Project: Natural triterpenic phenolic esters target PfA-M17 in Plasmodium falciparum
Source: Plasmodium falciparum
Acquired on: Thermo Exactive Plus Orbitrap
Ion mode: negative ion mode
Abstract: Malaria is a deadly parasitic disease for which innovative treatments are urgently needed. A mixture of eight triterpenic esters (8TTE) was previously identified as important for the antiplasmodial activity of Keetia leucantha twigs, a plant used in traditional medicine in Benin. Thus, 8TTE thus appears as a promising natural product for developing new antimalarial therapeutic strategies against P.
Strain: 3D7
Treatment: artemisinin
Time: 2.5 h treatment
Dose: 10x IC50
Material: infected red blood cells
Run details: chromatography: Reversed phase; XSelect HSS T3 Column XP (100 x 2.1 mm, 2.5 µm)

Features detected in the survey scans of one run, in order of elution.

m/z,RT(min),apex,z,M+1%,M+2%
245.139,12.30,1.1e6,1,14,-
149.063,12.30,9.3e5,-,-,-
240.161,12.30,5.5e5,-,-,-
263.150,12.31,1.8e6,1,14,-
317.245,12.31,5.5e5,-,-,-
217.108,12.33,1.6e6,-,-,-
216.160,12.33,1.5e6,-,-,-
235.119,12.34,1.3e6,-,-,-
289.213,12.34,1.1e6,-,-,-
251.051,12.34,1.1e6,1,9,-
279.083,12.34,9.8e5,1,12,-
390.286,12.34,6.1e5,-,-,-
194.095,12.34,5.9e5,1,9,35
234.135,12.34,5.2e5,-,-,-
158.119,12.38,1.8e6,1,11,-
296.184,12.38,8.0e5,-,-,-
114.092,12.38,4.9e5,-,-,-
229.192,12.39,7.7e5,1,15,-
138.056,12.40,2.2e6,-,-,-
210.150,12.41,5.6e5,-,-,-
373.307,12.42,1.3e6,-,-,-
141.056,12.43,1.2e6,1,8,-
261.055,12.43,1.0e6,1,12,-
236.023,12.44,6.7e5,-,-,-
182.046,12.45,4.2e6,1,9,-
302.099,12.45,1.9e6,1,12,-
123.033,12.45,1.2e6,1,8,-
264.049,12.45,7.9e5,1,9,-
365.099,12.45,4.9e5,1,21,-
192.096,12.46,3.9e6,-,-,-
226.145,12.49,1.8e6,-,-,-
443.124,12.49,7.1e5,1,20,-
300.218,12.49,5.1e5,1,17,-
273.096,12.51,5.3e5,1,11,-
191.088,12.54,5.1e5,-,-,-
177.023,12.54,6.4e5,-,-,-
341.245,12.54,6.3e5,1,21,-
223.020,12.54,5.0e5,-,-,-
152.072,12.55,1.1e6,1,10,-
174.041,12.57,2.0e6,1,7,-
236.023,12.58,7.4e5,1,7,-
362.121,12.59,5.0e5,1,15,-
160.025,12.60,3.4e6,1,6,-
343.076,12.64,8.1e5,1,11,-
523.153,12.64,6.2e5,1,22,-
145.051,12.65,6.8e5,1,9,-
200.166,12.72,3.7e6,1,12,-
177.077,12.72,2.9e6,-,-,-
257.078,12.73,5.4e5,1,13,-
440.252,12.73,5.4e5,1,16,-
243.062,12.77,1.6e6,1,10,-
245.114,12.78,1.3e6,1,11,-
335.211,12.78,7.9e5,1,20,30
387.287,12.78,5.6e5,-,-,-
359.255,12.79,1.5e6,1,21,-
349.027,12.79,5.8e5,-,-,-
141.017,12.83,4.1e6,-,-,-
261.055,12.83,9.6e5,1,9,-
232.046,12.84,1.3e6,1,8,-
376.136,12.85,2.2e6,1,15,2
313.018,12.85,7.0e5,1,11,-
166.996,12.86,1.2e6,1,6,-
245.078,12.87,1.6e6,1,10,-
218.067,12.87,1.4e6,1,9,-
259.130,12.87,6.0e5,1,13,-
147.066,12.88,8.5e5,-,-,-
177.077,12.91,2.3e6,-,-,-
316.115,12.93,5.3e5,1,10,-
244.192,12.95,3.4e6,1,14,-
143.071,12.95,1.2e6,-,-,-
115.040,12.95,7.4e5,-,-,-
145.087,12.96,2.4e6,1,8,-
117.056,12.96,1.7e6,1,6,-
174.957,12.96,1.1e6,-,-,-
256.192,12.96,9.6e5,1,16,-
157.051,12.97,6.8e5,1,8,-
246.062,12.98,1.0e6,1,8,-
275.089,13.02,1.4e6,1,11,-
917.221,13.04,3.7e6,2,70,-
306.067,13.04,3.1e6,2,22,-
177.077,13.04,9.4e5,-,-,-
633.126,13.07,1.1e6,-,-,-
219.087,13.11,4.9e5,-,-,-
265.083,13.12,1.8e6,1,13,-
133.014,13.12,6.1e5,-,-,-
143.071,13.13,1.9e6,1,9,-
554.123,13.13,1.5e6,1,20,8
141.017,13.14,3.6e6,-,-,-
187.098,13.14,6.5e5,1,10,-
233.103,13.15,4.0e6,-,-,-
218.140,13.15,2.6e6,-,-,-
202.108,13.15,1.9e6,-,-,-
261.134,13.15,1.8e6,1,13,6
177.077,13.15,1.6e6,-,-,-
197.079,13.15,1.2e6,1,9,-
262.130,13.15,8.8e5,1,12,-
276.199,13.15,8.3e5,-,-,-
145.051,13.15,8.0e5,1,7,8
290.161,13.15,6.3e5,1,18,-
263.150,13.15,5.2e5,1,16,-
169.048,13.16,4.9e6,1,7,-
159.066,13.16,2.9e6,1,8,-
260.150,13.16,4.7e5,1,15,-
332.208,13.16,4.6e5,1,17,-
141.017,13.17,3.7e6,-,-,-
112.986,13.17,7.8e5,-,-,-
238.085,13.17,6.4e5,-,-,-
289.221,13.18,7.4e5,-,-,-
473.135,13.19,7.0e5,1,19,-
158.082,13.19,5.3e5,-,-,-
382.101,13.21,2.4e6,1,15,-
205.035,13.21,8.6e5,1,8,-
219.087,13.21,5.7e5,-,-,-
288.218,13.22,4.7e6,1,16,1
173.082,13.22,3.7e6,-,-,-
258.207,13.22,2.7e6,1,15,-
364.082,13.22,6.8e5,1,15,-
360.048,13.22,4.7e5,1,14,-
129.019,13.23,3.1e6,1,5,-
217.016,13.25,5.5e5,-,-,-
191.015,13.25,5.3e5,-,-,-
161.082,13.26,2.4e6,-,-,-
111.009,13.26,5.8e5,-,-,-
173.009,13.28,1.2e6,1,8,-
316.151,13.30,6.5e5,1,15,-
193.096,13.33,7.6e5,1,9,-
402.011,13.34,4.3e6,1,10,2
161.082,13.34,3.7e6,1,7,-
190.055,13.35,2.1e6,-,-,-
143.071,13.37,2.9e6,-,-,-
115.004,13.37,2.1e6,1,4,-
290.214,13.38,2.2e6,1,15,6
443.124,13.41,9.0e5,-,-,-
143.071,13.42,3.3e6,1,8,-
289.218,13.43,5.1e5,-,-,-
336.051,13.43,5.0e5,1,11,-
643.117,13.43,5.0e5,1,21,12
242.213,13.44,2.9e6,1,14,-
129.056,13.44,5.1e5,-,-,-
304.230,13.44,4.7e5,1,13,-
141.017,13.45,2.9e6,-,-,-
228.161,13.46,8.2e5,1,12,-
248.023,13.48,1.0e6,1,9,5
280.132,13.48,8.2e5,1,13,37
131.071,13.51,3.8e6,-,-,-
218.140,13.51,2.4e6,-,-,-
244.155,13.51,2.2e6,-,-,-
435.119,13.51,1.3e6,1,17,4
230.176,13.51,1.3e6,1,14,-
274.166,13.51,1.3e6,1,16,-
304.177,13.51,1.3e6,-,-,-
156.103,13.51,5.6e5,-,-,-
173.082,13.53,2.4e6,-,-,-
429.020,13.53,8.9e5,1,10,-
246.017,13.54,6.7e5,-,-,-
443.124,13.55,8.8e5,1,17,4
131.071,13.56,4.2e6,1,7,-
232.155,13.56,1.9e6,-,-,-
399.010,13.56,1.7e6,1,9,4
274.981,13.57,2.0e6,-,-,-
461.011,13.57,6.3e5,1,12,-
206.968,13.57,5.4e5,-,-,-
273.002,13.57,5.0e5,-,-,-
368.999,13.58,4.4e6,1,9,-
202.036,13.58,1.3e6,1,10,-
186.990,13.58,8.6e5,-,-,-
303.083,13.58,8.0e5,1,13,-
604.070,13.59,3.8e6,1,18,-
524.982,13.59,2.8e6,1,10,-
678.985,13.59,7.3e5,-,-,-
284.911,13.59,6.5e5,1,15,-
377.013,13.59,5.8e5,1,14,-
274.981,13.60,3.1e6,1,4,3
210.982,13.60,1.2e6,-,-,-
175.024,13.60,1.1e6,-,-,-
308.978,13.60,1.1e6,-,-,-
377.085,13.60,1.1e6,-,-,-
418.039,13.60,8.3e5,-,-,-
751.040,13.60,6.7e5,1,23,-
361.018,13.60,5.8e5,-,-,-
700.946,13.60,4.9e5,-,-,-
544.963,13.60,8.8e5,1,11,-
111.009,13.60,5.5e5,-,-,-
741.012,13.61,4.0e6,1,20,6
246.062,13.61,2.5e6,-,-,-
690.917,13.61,2.3e6,1,9,-
374.878,13.61,8.1e5,-,-,-
712.878,13.61,7.5e5,-,-,-
780.034,13.61,6.8e5,1,19,-
546.943,13.61,5.2e5,-,-,-
866.880,13.61,4.9e5,-,-,-
536.914,13.62,4.5e6,1,5,5
484.063,13.62,2.2e6,1,11,-
359.002,13.62,1.6e6,1,10,-
354.984,13.62,1.2e6,-,-,-
916.976,13.62,1.0e6,-,-,-
302.045,13.62,7.2e5,1,14,-
484.942,13.62,5.2e5,-,-,-
290.968,13.63,1.1e6,-,-,-
649.998,13.64,1.0e6,1,23,-
809.912,13.64,7.8e5,-,-,-
282.020,13.64,5.0e5,-,-,-
350.909,13.65,2.2e6,-,-,-
358.906,13.65,1.6e6,-,-,-
141.092,13.65,1.3e6,-,-,-
111.009,13.65,1.3e6,-,-,-
897.894,13.65,6.7e5,-,-,-
466.931,13.65,5.7e5,-,-,-
432.055,13.65,5.5e5,-,-,-
526.862,13.65,5.1e5,-,-,-
985.875,13.65,5.1e5,-,-,-
651.411,13.65,5.0e5,-,-,-
704.853,13.66,1.1e6,-,-,-
480.042,13.66,5.2e5,-,-,-
350.740,13.66,4.9e5,-,-,-
168.991,13.67,3.8e6,1,4,-
344.955,13.67,2.3e6,-,-,-
201.412,13.67,2.2e6,-,-,-
520.919,13.67,4.6e5,-,-,-
614.866,13.68,3.6e6,-,-,-
898.422,13.68,1.5e6,-,-,-
966.794,13.68,1.4e6,-,-,-
703.350,13.68,8.8e5,-,-,-
915.357,13.68,6.4e5,-,-,-
189.077,13.68,5.2e5,-,-,-
830.426,13.68,4.7e5,-,-,-
742.068,13.69,3.2e6,1,23,6
127.583,13.69,2.2e6,-,-,-
918.032,13.69,2.1e6,1,23,8
111.009,13.69,1.8e6,1,4,-
302.533,13.69,1.4e6,2,26,-
810.440,13.69,1.3e6,1,18,-
986.404,13.69,1.2e6,1,23,-
782.038,13.69,1.2e6,1,25,-
827.375,13.69,8.0e5,-,-,-
898.923,13.69,7.3e5,-,-,-
943.388,13.69,7.3e5,-,-,-
791.332,13.69,7.0e5,2,90,-
259.057,13.69,6.6e5,-,-,-
817.286,13.69,5.2e5,-,-,-
810.942,13.69,5.0e5,-,-,-
154.999,13.70,1.2e6,1,7,-
228.051,13.70,9.6e5,-,-,-
348.973,13.70,9.6e5,1,9,-
855.406,13.70,7.8e5,-,-,-
534.870,13.70,6.8e5,-,-,-
755.760,13.70,6.4e5,-,-,-
729.304,13.70,5.7e5,-,-,-
986.905,13.70,5.2e5,-,-,-
274.882,13.70,4.8e5,-,-,-
200.953,13.71,1.9e6,-,-,-
553.340,13.71,1.1e6,1,10,-
465.358,13.71,8.1e5,-,-,-
767.424,13.71,5.7e5,-,-,-
320.978,13.72,8.4e5,-,-,-
496.942,13.72,7.1e5,-,-,-
174.627,13.72,6.8e5,-,-,-
173.082,13.73,3.7e6,-,-,-
141.092,13.73,1.3e6,-,-,-
739.394,13.73,9.1e5,-,-,-
641.322,13.73,8.6e5,-,-,-
199.957,13.73,5.4e5,-,-,-
350.932,13.74,1.9e6,-,-,-
350.935,13.74,6.6e5,-,-,-
224.023,13.74,5.7e5,-,-,-
350.909,13.75,2.1e6,-,-,-
579.796,13.75,1.2e6,-,-,-
526.868,13.75,8.4e5,-,-,-
403.832,13.76,2.8e6,-,-,-
200.953,13.76,1.6e6,-,-,-
133.014,13.76,7.1e5,-,-,-
324.051,13.77,1.1e6,-,-,-
422.026,13.77,8.8e5,-,-,-
337.105,13.77,4.9e5,-,-,-
289.068,13.77,1.6e6,-,-,-
174.939,13.77,9.3e5,-,-,-
111.009,13.77,7.7e5,-,-,-
130.944,13.77,6.5e5,-,-,-
209.058,13.77,5.6e5,-,-,-
268.132,13.78,1.9e6,1,15,38
218.140,13.78,1.8e6,-,-,-
465.032,13.79,7.7e5,-,-,-
309.040,13.79,5.9e5,1,16,-
159.066,13.80,2.8e6,1,8,-
414.044,13.80,7.6e5,-,-,-
514.953,13.81,1.9e6,1,9,4
663.086,13.81,9.4e5,1,21,-
338.989,13.82,3.4e6,1,7,37
271.057,13.82,5.0e5,1,14,-
518.903,13.83,1.6e6,1,8,-
214.181,13.84,2.8e6,-,-,-
442.017,13.84,2.8e6,1,11,-
617.981,13.84,1.0e6,1,12,-
471.066,13.84,6.3e5,1,18,-
754.923,13.84,5.7e5,-,-,-
232.155,13.85,3.1e6,-,-,-
578.959,13.85,2.1e6,1,12,5
479.047,13.85,7.5e5,1,12,-
174.960,13.86,2.6e6,-,-,-
274.057,13.86,5.5e5,-,-,-
303.083,13.87,3.5e6,1,13,2
273.073,13.87,1.4e6,1,11,-
176.926,13.87,1.0e6,-,-,-
528.864,13.87,8.7e5,-,-,-
176.935,13.88,2.7e6,-,-,-
352.900,13.88,1.6e6,-,-,-
401.051,13.88,1.4e6,1,17,5
140.967,13.88,1.2e6,-,-,-
174.973,13.88,4.9e5,-,-,-
145.087,13.89,1.4e6,-,-,-
136.077,13.89,5.9e5,-,-,-
111.082,13.91,4.1e6,-,-,-
624.852,13.91,1.7e6,-,-,-
140.967,13.91,1.3e6,-,-,-
370.892,13.92,7.9e5,-,-,-
270.977,13.92,6.0e5,-,-,-
406.245,13.92,5.2e5,1,30,-
196.976,13.93,7.8e5,-,-,-
203.056,13.93,6.2e5,-,-,-
155.071,13.94,4.5e6,-,-,-
347.171,13.94,2.1e6,1,18,-
145.087,13.94,2.0e6,-,-,-
131.071,13.96,1.9e6,1,6,-
154.966,13.96,6.6e5,-,-,-
208.061,13.96,6.6e5,-,-,-
558.064,13.96,5.6e5,1,21,-
422.088,13.97,4.1e6,1,16,4
174.953,13.97,2.7e6,-,-,-
174.960,13.97,2.1e6,-,-,-
598.052,13.98,1.3e6,1,17,-
136.077,13.98,9.9e5,1,9,-
350.910,13.98,6.2e5,-,-,-
174.893,13.98,5.6e5,-,-,-
141.056,13.99,1.1e6,1,8,-
127.076,13.99,9.7e5,1,8,-
156.075,14.01,3.0e6,1,4,-
161.082,14.01,1.9e6,1,10,-
548.867,14.02,9.1e5,-,-,-
372.903,14.04,1.2e6,-,-,-
299.234,14.04,5.6e5,1,20,-
218.140,14.05,2.9e6,-,-,-
161.082,14.05,2.5e6,1,8,-
248.023,14.05,2.4e6,1,9,4
391.310,14.06,1.8e6,1,21,31
415.354,14.07,4.7e6,1,25,-
355.260,14.07,2.1e6,1,19,-
302.234,14.10,4.0e6,1,17,-
277.992,14.10,2.1e6,-,-,-
777.950,14.11,1.5e6,1,15,6
704.018,14.12,5.9e5,-,-,-
427.019,14.12,5.0e5,-,-,-
853.051,14.12,4.8e5,1,28,-
452.953,14.13,3.9e6,1,6,4
378.098,14.13,1.3e6,1,15,5
278.992,14.13,7.0e5,-,-,-
628.917,14.14,8.7e5,-,-,-
303.083,14.16,8.8e5,-,-,-
377.136,14.16,7.3e5,1,19,-
305.081,14.17,7.7e5,1,14,-
401.016,14.17,9.7e5,1,13,31
226.996,14.19,9.6e5,1,6,-
233.030,14.19,4.8e5,-,-,-
218.140,14.21,3.5e6,-,-,-
158.119,14.21,1.6e6,-,-,-
481.009,14.22,8.7e5,1,14,-
268.192,14.22,7.6e5,-,-,-
182.988,14.23,2.3e6,-,-,-
246.171,14.23,7.2e5,1,15,-
341.039,14.26,2.1e6,1,10,-
260.150,14.26,1.2e6,1,14,-
217.108,14.26,6.6e5,1,15,-
200.129,14.28,5.9e5,1,13,-
191.020,14.29,4.7e6,-,-,-
284.223,14.30,1.4e6,1,17,-
362.617,14.30,5.9e5,-,-,-
410.027,14.32,6.8e5,-,-,-
196.939,14.33,1.2e6,-,-,-
457.603,14.33,6.3e5,-,-,-
464.098,14.33,5.7e5,1,19,-
224.056,14.35,6.1e5,1,11,-
302.052,14.36,1.6e6,1,13,-
243.010,14.36,7.1e5,-,-,-
496.027,14.37,1.8e6,1,16,4
182.988,14.38,4.1e6,-,-,-
272.223,14.38,7.9e5,1,23,-
280.132,14.39,7.8e5,1,17,38
286.239,14.40,3.4e6,1,17,-
112.986,14.40,5.9e5,-,-,-
172.098,14.41,2.5e6,-,-,-
304.177,14.41,2.0e6,1,15,-
215.176,14.41,1.3e6,1,11,-
172.098,14.43,2.7e6,1,8,-
129.056,14.45,1.9e6,1,7,-
481.009,14.45,1.1e6,1,16,6
169.048,14.45,9.4e5,-,-,-
173.082,14.48,4.1e6,-,-,-
217.072,14.48,2.7e6,-,-,-
329.281,14.49,1.3e6,1,22,-
369.590,14.49,1.1e6,2,30,-
174.952,14.51,6.3e5,-,-,-
